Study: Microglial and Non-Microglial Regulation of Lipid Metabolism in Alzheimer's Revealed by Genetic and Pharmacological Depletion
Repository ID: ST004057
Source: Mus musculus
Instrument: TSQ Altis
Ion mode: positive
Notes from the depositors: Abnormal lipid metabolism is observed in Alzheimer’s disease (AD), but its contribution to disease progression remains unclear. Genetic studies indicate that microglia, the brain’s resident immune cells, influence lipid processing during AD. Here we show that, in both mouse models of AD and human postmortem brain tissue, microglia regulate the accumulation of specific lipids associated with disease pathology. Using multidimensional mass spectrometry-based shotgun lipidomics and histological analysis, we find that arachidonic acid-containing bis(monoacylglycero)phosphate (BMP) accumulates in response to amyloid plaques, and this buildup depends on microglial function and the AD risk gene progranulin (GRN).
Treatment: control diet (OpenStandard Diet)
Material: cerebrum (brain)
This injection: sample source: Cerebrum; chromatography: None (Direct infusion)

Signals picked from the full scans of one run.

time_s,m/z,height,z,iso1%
2,438.2,4.9e5,-,-
5,519.8,4.7e4,-,-
5,440.2,9.9e4,-,-
7,228.1,2.1e5,-,-
7,591.9,3.9e4,-,-
8,540.8,6.9e4,-,-
8,526.5,5.8e4,-,-
9,352.1,2.4e5,-,-
9,527.1,1.3e5,-,-
9,558.5,6.2e4,-,-
10,499.7,4.3e4,-,-
11,586.7,8.6e4,-,-
11,512.9,7.5e4,-,-
11,588.6,6.2e4,-,-
12,546.6,1.2e5,-,-
12,556.7,6.7e4,-,-
12,315.8,4.4e4,-,-
13,386.7,1.9e5,-,-
13,590.4,1.3e5,-,-
13,444.8,1.2e5,-,-
13,571.4,9.5e4,-,-
13,387.4,7.3e4,-,-
13,583.8,6.2e4,-,-
13,428.5,2.9e4,-,-
14,596.8,9.9e4,-,-
14,482.6,6.1e4,-,-
14,574.8,9.4e4,-,-
14,598.9,7.7e4,-,-
16,541.8,5.9e4,-,-
17,357.3,1.6e5,-,-
17,445.0,1.0e5,-,-
17,520.8,7.9e4,-,-
17,499.7,7.4e4,-,-
20,415.6,9.8e4,-,-
20,414.8,8.2e4,-,-
20,527.4,7.5e4,-,-
21,496.2,6.2e5,-,-
21,491.2,2.1e5,-,-
21,492.2,2.0e5,-,-
21,510.1,1.1e5,-,-
21,555.7,6.8e4,-,-
22,422.3,1.4e5,-,-
22,418.2,1.4e5,-,-
22,424.3,1.3e5,-,-
22,562.6,9.9e4,-,-
22,514.9,6.1e4,-,-
22,573.8,5.3e4,-,-
23,531.3,1.9e5,-,-
23,486.5,5.4e4,-,-
23,569.8,3.9e4,-,-
23,547.4,4.5e5,-,-
23,221.0,2.1e5,-,-
23,570.8,5.5e4,-,-
24,283.1,8.2e5,-,-
24,522.2,3.1e5,-,-
24,466.1,9.6e4,-,-
24,421.9,2.1e4,-,-
25,388.1,2.1e5,-,-
26,158.0,2.0e6,-,-
26,547.2,3.2e5,-,-
26,206.0,7.0e4,-,-
26,461.5,3.9e4,-,-
